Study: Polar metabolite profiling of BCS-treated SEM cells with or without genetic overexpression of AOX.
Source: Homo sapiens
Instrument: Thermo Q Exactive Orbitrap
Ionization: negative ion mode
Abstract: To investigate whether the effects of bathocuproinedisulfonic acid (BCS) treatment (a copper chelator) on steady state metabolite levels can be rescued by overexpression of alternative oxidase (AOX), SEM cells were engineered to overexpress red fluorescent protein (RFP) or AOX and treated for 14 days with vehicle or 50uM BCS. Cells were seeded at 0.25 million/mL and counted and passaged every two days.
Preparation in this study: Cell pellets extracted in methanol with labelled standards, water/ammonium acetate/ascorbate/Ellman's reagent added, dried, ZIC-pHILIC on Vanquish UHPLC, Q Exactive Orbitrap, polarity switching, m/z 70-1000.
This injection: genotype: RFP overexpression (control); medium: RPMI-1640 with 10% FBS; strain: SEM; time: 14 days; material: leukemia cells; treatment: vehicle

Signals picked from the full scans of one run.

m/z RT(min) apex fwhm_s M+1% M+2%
395.172 5.84 6.3e5 6 - -
256.236 5.84 4.4e5 72 - -
183.987 5.84 4.1e5 18 - -
166.054 5.84 3.7e5 47 - -
152.985 5.84 3.3e5 10 - -
325.184 5.84 2.9e5 25 - -
258.092 5.84 2.6e5 4 - -
94.996 5.84 2.4e5 7 - -
257.866 5.84 1.6e5 3 - -
271.035 5.84 1.5e5 10 - -
368.010 5.86 3.1e5 61 - -
394.772 5.86 2.1e5 6 - -
165.997 5.87 4.8e5 24 - -
293.175 5.87 4.8e5 140 - -
625.951 5.87 3.8e5 19 - -
137.036 5.87 2.7e5 6 - -
277.018 5.87 2.7e5 6 - -
76.970 5.87 2.6e5 13 - -
156.001 5.87 2.5e5 10 - -
588.991 5.87 1.7e5 15 - -
153.947 5.87 1.6e5 6 - -
283.264 5.89 1.2e6 76 24 -
288.917 5.89 3.0e5 51 - -
135.030 5.89 1.5e6 78 - -
587.994 5.89 4.3e5 19 - -
87.045 5.89 3.7e5 47 - -
153.992 5.89 3.7e5 12 - -
161.036 5.89 2.3e5 41 - -
776.962 5.89 1.9e5 13 - -
222.982 5.89 1.4e5 9 - -
114.019 5.89 1.3e5 15 - -
117.019 5.92 5.7e5 12 - -
169.000 5.92 3.1e5 15 - -
281.248 5.92 2.1e5 15 - -
369.004 5.92 1.7e5 28 - -
297.153 5.92 1.2e5 6 - -
291.007 5.92 1.2e5 14 - -
371.066 5.92 9.9e4 3 - -
472.944 5.92 7.9e4 6 - -
110.025 5.94 2.6e5 73 - -
584.976 5.94 2.4e5 15 - -
395.035 5.96 5.0e5 10 - -
257.953 5.96 4.6e5 3 - -
394.882 5.96 2.7e5 9 - -
229.977 5.97 3.2e5 24 - -
113.991 5.97 2.3e5 24 - -
196.040 5.97 1.6e5 39 - -
287.005 5.97 1.1e5 13 - -
263.041 5.97 1.1e5 11 - -
83.014 5.99 9.2e5 27 - -
115.003 5.99 4.3e5 21 - -
426.937 5.99 3.4e5 34 - -
182.009 5.99 3.3e5 75 - -
212.002 5.99 2.3e5 45 - -
219.015 5.99 2.2e5 28 - -
205.035 5.99 1.7e5 28 - -
371.066 5.99 1.3e5 3 - -
241.217 5.99 1.2e5 13 - -
626.954 5.99 9.4e4 7 - -
298.046 5.99 8.3e4 4 - -
87.009 6.02 9.6e5 9 - -
348.029 6.02 4.2e5 16 - -
208.986 6.02 3.5e5 30 - -
311.169 6.02 2.7e5 30 - -
418.043 6.02 2.1e5 9 - -
214.009 6.02 2.0e5 21 - -
198.986 6.02 1.8e5 66 - -
394.748 6.02 1.7e5 4 - -
135.971 6.02 1.4e5 34 - -
146.017 6.02 1.3e5 10 - -
95.014 6.02 1.2e5 13 - -
231.012 6.02 1.1e5 4 - -
294.179 6.02 1.0e5 33 - -
469.009 6.02 1.0e5 16 - -
427.941 6.02 7.8e4 3 - -
390.036 6.03 1.6e6 23 - -
480.071 6.03 8.8e4 10 - -
372.026 6.03 8.5e4 21 - -
394.992 6.04 1.2e6 9 - -
260.980 6.04 7.2e5 4 - -
373.022 6.04 4.4e5 19 - -
151.981 6.04 4.3e5 12 - -
395.174 6.04 3.9e5 6 - -
427.054 6.04 2.9e5 15 - -
112.012 6.04 2.7e5 21 - -
88.004 6.04 2.5e5 73 - -
230.981 6.04 2.4e5 4 - -
100.012 6.04 2.3e5 21 - -
151.040 6.04 2.1e5 70 - -
339.200 6.04 2.0e5 19 - -
407.028 6.04 1.7e5 15 - -
425.003 6.04 1.7e5 4 - -
415.009 6.04 1.6e5 20 - -
395.050 6.04 1.6e5 10 - -
814.919 6.04 1.5e5 6 - -
423.059 6.04 1.4e5 16 - -
201.992 6.04 1.4e5 6 - -
96.970 6.04 1.4e5 6 - -
277.943 6.04 1.4e5 6 - -
307.047 6.04 1.2e5 3 - -
509.033 6.04 1.1e5 27 - -
216.030 6.04 9.9e4 12 - -
84.009 6.04 9.0e4 21 - -
503.196 6.04 8.3e4 2 - -
278.982 6.04 6.9e4 3 - -
383.047 6.06 1.3e6 22 - -
192.023 6.06 7.6e5 34 - -
364.052 6.06 6.9e5 18 - -
408.046 6.06 5.8e5 19 - -
289.037 6.06 5.0e5 15 - -
108.003 6.06 3.3e5 19 - -
390.049 6.06 3.0e5 28 - -
73.029 6.06 2.7e5 31 - -
239.059 6.06 2.4e5 30 - -
393.037 6.06 2.4e5 21 - -
118.014 6.06 2.1e5 24 - -
199.022 6.06 1.9e5 24 - -
564.021 6.06 1.7e5 25 - -
72.993 6.06 1.5e5 22 - -
366.040 6.06 1.3e5 11 - -
288.040 6.06 1.1e5 6 - -
116.072 6.06 8.4e4 6 - -
583.062 6.06 8.2e4 10 - -
349.030 6.06 7.3e4 13 - -
130.023 6.09 1.3e6 25 17 -
165.040 6.09 1.2e6 38 - -
71.014 6.09 6.6e5 28 - -
365.036 6.09 5.5e5 16 - -
117.019 6.09 5.1e5 40 - -
131.091 6.09 4.4e5 15 - -
401.057 6.09 4.1e5 24 - -
144.002 6.09 3.7e5 12 - -
127.004 6.09 3.5e5 27 - -
98.025 6.09 1.8e5 22 - -
161.009 6.09 1.7e5 44 - -
172.025 6.09 1.6e5 16 - -
100.004 6.09 1.3e5 10 - -
103.003 6.09 1.1e5 19 - -
269.212 6.09 9.4e4 9 - -
250.145 6.09 9.1e4 4 - -
153.946 6.09 9.0e4 21 - -
143.108 6.11 8.4e5 41 - -
226.996 6.11 6.5e5 23 - -
174.012 6.11 6.3e5 24 - -
422.003 6.11 1.4e5 24 - -
405.048 6.11 1.3e5 9 - -
389.052 6.11 1.1e5 19 - -
234.033 6.13 4.7e5 21 - -
124.988 6.14 2.7e5 22 - -
193.024 6.14 1.9e5 31 - -
321.046 6.14 1.9e5 21 - -
175.013 6.14 1.4e5 18 - -
126.019 6.14 1.3e5 15 - -
277.144 6.14 1.3e5 30 - -
365.055 6.14 1.2e5 15 - -
249.149 6.14 9.7e4 9 - -
265.148 6.14 9.4e4 15 - -
205.160 6.14 8.9e4 9 - -
385.979 6.14 8.5e4 4 - -
384.050 6.16 1.7e5 25 - -
228.993 6.16 2.3e5 24 - -
88.988 6.16 1.7e5 18 - -
114.019 6.16 1.4e5 13 - -
142.014 6.16 1.2e5 19 - -
226.012 6.16 1.2e5 22 - -
210.983 6.16 1.1e5 15 - -
228.000 6.16 1.0e5 7 - -
222.982 6.16 9.5e4 6 - -
128.981 6.16 8.8e4 10 - -
349.014 6.16 8.6e4 13 - -
363.177 6.16 8.4e4 6 - -
419.068 6.16 7.4e4 4 - -
558.024 6.18 7.8e4 34 - -
209.030 6.19 7.0e5 66 - -
363.016 6.19 2.2e5 46 - -
151.981 6.19 1.5e5 9 - -
813.925 6.19 9.1e4 12 - -
274.894 6.19 8.0e4 4 - -
80.891 6.19 7.8e4 10 - -
199.170 6.21 4.6e5 141 - -
353.007 6.21 3.3e5 73 - -
527.042 6.21 1.8e5 24 - -
573.031 6.21 1.5e5 21 - -
762.968 6.21 1.1e5 13 - -
152.035 6.21 8.2e4 7 - -
118.030 6.21 8.0e4 6 - -
203.017 6.21 7.6e4 9 - -
135.945 6.21 7.3e4 6 - -
363.030 6.23 1.6e5 34 - -
275.038 6.23 1.2e5 16 - -
557.023 6.24 2.9e5 42 - -
157.087 6.24 1.6e5 69 - -
158.998 6.24 1.4e5 10 - -
200.986 6.24 1.2e5 31 - -
145.051 6.24 1.1e5 13 - -
137.024 6.24 9.7e4 53 - -
139.997 6.24 9.7e4 7 - -
200.010 6.24 9.2e4 7 - -
231.012 6.24 8.7e4 3 - -
780.951 6.26 3.6e5 46 37 -
275.028 6.26 2.1e5 15 - -
154.996 6.26 1.6e5 19 - -
158.127 6.26 1.3e5 66 - -
218.023 6.26 1.2e5 25 - -
235.034 6.26 9.8e4 9 - -
269.248 6.26 9.1e4 10 - -
118.041 6.26 8.9e4 6 - -
157.050 6.26 8.3e4 13 - -
94.995 6.26 7.9e4 7 - -
125.006 6.26 7.8e4 7 - -
154.047 6.26 7.4e4 21 - -
274.981 6.28 1.2e5 42 - -
278.012 6.29 2.5e5 43 - -
539.011 6.29 1.7e5 28 - -
151.981 6.29 1.4e5 15 - -
563.007 6.29 1.3e5 48 - -
216.030 6.29 1.1e5 31 - -
131.035 6.29 1.1e5 12 - -
116.983 6.29 8.5e4 16 - -
95.014 6.29 7.1e4 6 - -
362.805 6.29 7.1e4 4 - -
185.112 6.29 6.8e4 7 - -
394.943 6.31 5.5e5 6 - -
247.025 6.31 9.3e4 9 - -
232.973 6.31 7.9e4 6 - -
170.995 6.31 7.0e4 7 - -
203.082 6.34 5.0e5 18 - -
802.933 6.34 1.2e5 13 - -
217.020 6.36 1.0e6 61 - -
187.022 6.36 3.2e5 46 - -
153.990 6.36 1.2e5 10 - -
116.035 6.36 1.1e5 33 - -
113.024 6.36 8.1e4 7 - -
143.035 6.36 7.2e4 7 - -
154.057 6.39 6.3e5 19 - -
108.003 6.39 2.4e5 4 - -
144.002 6.39 1.8e5 27 - -
119.035 6.39 1.0e5 6 - -
80.891 6.39 1.0e5 24 - -
129.030 6.39 9.2e4 21 - -
317.043 6.39 8.0e4 9 - -
134.046 6.39 8.0e4 19 - -
118.041 6.39 7.8e4 39 - -
395.171 6.39 7.4e4 15 - -
288.041 6.39 7.2e4 4 - -
354.011 6.39 6.9e4 36 - -
593.978 6.41 3.4e5 55 - -
458.980 6.41 9.7e4 30 - -
728.995 6.41 1.1e6 39 - -
148.044 6.41 3.4e5 19 - -
277.018 6.41 3.3e5 44 - -
171.103 6.41 2.7e5 69 - -
106.996 6.41 2.1e5 6 - -
185.155 6.41 1.4e5 64 - -
150.002 6.41 1.4e5 39 - -
154.981 6.41 9.7e4 24 - -
782.949 6.41 9.0e4 24 - -
362.962 6.41 8.1e4 7 - -
363.174 6.41 7.7e4 22 - -
574.081 6.41 7.4e4 19 - -
127.076 6.41 6.7e4 19 - -
334.975 6.43 6.9e4 45 - -
316.040 6.44 3.4e5 58 - -
247.011 6.44 1.8e5 34 - -
350.004 6.44 1.3e5 58 - -
426.991 6.44 8.7e4 15 - -
164.035 6.44 7.5e4 6 - -
287.923 6.44 7.0e4 4 - -
362.945 6.45 1.5e5 24 - -
254.015 6.46 1.0e6 57 - -
715.014 6.46 1.1e5 13 - -
201.113 6.46 9.6e4 21 - -
398.958 6.46 8.3e4 7 - -
247.026 6.46 7.5e4 9 - -
169.087 6.46 7.3e4 12 - -
440.970 6.46 7.2e4 31 - -
352.015 6.48 5.5e5 75 - -
143.071 6.48 1.7e5 70 - -
264.160 6.48 1.5e5 113 - -
699.020 6.48 1.4e5 30 - -
255.019 6.48 7.9e4 18 - -
125.007 6.48 7.4e4 13 - -
335.058 6.50 7.5e4 53 - -
362.969 6.51 2.6e5 43 - -
261.010 6.51 2.1e5 39 - -
108.003 6.51 1.6e5 9 - -
146.025 6.51 1.1e5 36 - -
213.186 6.51 9.4e4 16 - -
802.933 6.51 8.7e4 11 - -
236.005 6.53 2.5e5 56 - -
748.980 6.53 3.7e5 34 31 24
425.988 6.53 3.7e5 26 - -
80.780 6.53 3.1e5 27 - -
729.997 6.53 3.0e5 37 - -
123.009 6.53 2.4e5 45 - -
275.000 6.53 2.1e5 33 - -
561.987 6.53 1.5e5 12 - -
744.987 6.53 9.4e4 22 - -
288.034 6.56 7.6e4 12 - -
182.988 6.56 7.0e4 6 - -
135.045 6.56 6.8e4 11 - -
337.012 6.58 1.4e6 74 - -
554.008 6.58 2.4e5 37 - -
84.332 6.58 1.3e5 11 - -
577.002 6.58 1.3e5 48 - -
201.113 6.58 6.9e4 8 - -
337.022 6.61 2.4e5 66 - -
122.033 6.61 9.5e4 9 - -
335.000 6.61 8.2e4 6 - -
173.082 6.61 7.5e4 20 - -
274.892 6.61 7.3e4 13 - -
205.035 6.61 7.1e4 6 - -
213.981 6.63 1.7e5 72 - -
144.111 6.63 9.5e4 41 - -
177.092 6.63 8.7e4 32 - -
335.037 6.63 8.1e4 8 - -
220.007 6.63 7.2e4 11 - -
118.030 6.63 7.2e4 8 - -
384.975 6.65 3.7e5 51 - -
94.980 6.66 2.5e5 15 - -
129.056 6.66 2.1e5 47 - -
154.996 6.66 1.2e5 8 - -
185.082 6.66 1.1e5 41 - -
153.990 6.66 9.8e4 12 - -
241.217 6.66 9.3e4 53 - -
260.992 6.69 1.2e6 3 16 10
276.987 6.69 8.6e5 3 - -
350.975 6.69 8.4e5 3 - -
275.979 6.69 7.3e5 6 - -
273.976 6.69 6.6e5 3 - -
586.993 6.69 6.2e5 3 - -
273.999 6.69 5.7e5 3 - -
408.059 6.69 5.7e5 3 - -
289.037 6.69 4.6e5 3 - -
427.054 6.69 4.3e5 3 - -
98.743 6.69 3.7e5 6 - -
261.980 6.69 3.3e5 4 - -
151.981 6.69 3.1e5 5 - -
426.069 6.69 2.9e5 3 - -
410.046 6.69 2.8e5 4 - -
321.985 6.69 2.8e5 5 - -
338.015 6.69 2.5e5 57 - -
154.984 6.69 1.5e5 5 - -
407.062 6.69 1.2e5 3 - -
595.977 6.69 9.4e4 17 - -
425.003 6.69 8.5e4 3 - -
626.954 6.69 8.3e4 5 - -
406.043 6.69 8.2e4 4 - -
156.001 6.69 8.2e4 35 - -
423.058 6.69 8.1e4 6 - -
185.118 6.69 8.0e4 48 - -
386.973 6.69 7.9e4 4 - -
207.023 6.69 7.2e4 12 - -
553.003 6.73 1.0e6 33 - -
458.902 6.73 2.7e5 81 - -
460.900 6.74 1.5e5 81 - -
770.961 6.74 1.3e5 33 - -
749.984 6.74 1.1e5 6 - -
205.035 6.74 8.7e4 17 - -
518.016 6.74 7.9e4 22 - -
275.037 6.76 6.9e4 9 - -
112.988 6.76 7.2e5 5 - -
150.042 6.76 1.1e5 9 - -
172.025 6.76 8.5e4 18 - -
736.996 6.76 7.2e4 8 - -
135.045 6.76 7.1e4 17 - -
721.001 6.81 9.2e4 17 - -
142.998 6.84 1.7e6 9 - -
197.996 6.84 1.2e5 6 - -
145.051 6.84 1.1e5 42 - -
119.035 6.84 9.1e4 30 - -
335.000 6.84 7.7e4 11 - -
335.038 6.86 8.9e4 17 - -
189.004 6.89 4.1e5 67 - -
207.051 6.89 1.8e5 57 - -
187.097 6.89 1.1e5 35 - -
334.996 6.89 1.0e5 17 - -
157.050 6.89 8.6e4 18 - -
250.145 6.89 7.1e4 59 - -
130.023 6.91 3.1e5 23 - -
228.993 6.91 1.5e5 12 - -
191.039 6.91 7.0e4 17 - -
99.009 6.94 1.5e6 12 - -
337.041 6.94 7.2e4 8 - -
170.008 6.96 1.1e5 29 - -
124.988 6.96 9.2e4 17 - -
206.030 6.96 8.5e4 17 - -
356.998 6.98 2.0e5 32 19 -
169.016 6.99 1.5e5 33 - -
509.033 6.99 8.7e4 26 - -
134.046 6.99 8.3e4 21 - -
260.992 7.01 1.4e6 3 - -
229.986 7.01 1.2e6 3 - -
350.976 7.01 1.1e6 3 - -
276.987 7.01 6.8e5 3 - -
275.979 7.01 5.5e5 3 - -
273.976 7.01 4.9e5 3 - -
303.975 7.01 4.8e5 3 - -
261.979 7.01 3.8e5 3 - -
352.970 7.01 1.1e5 3 - -
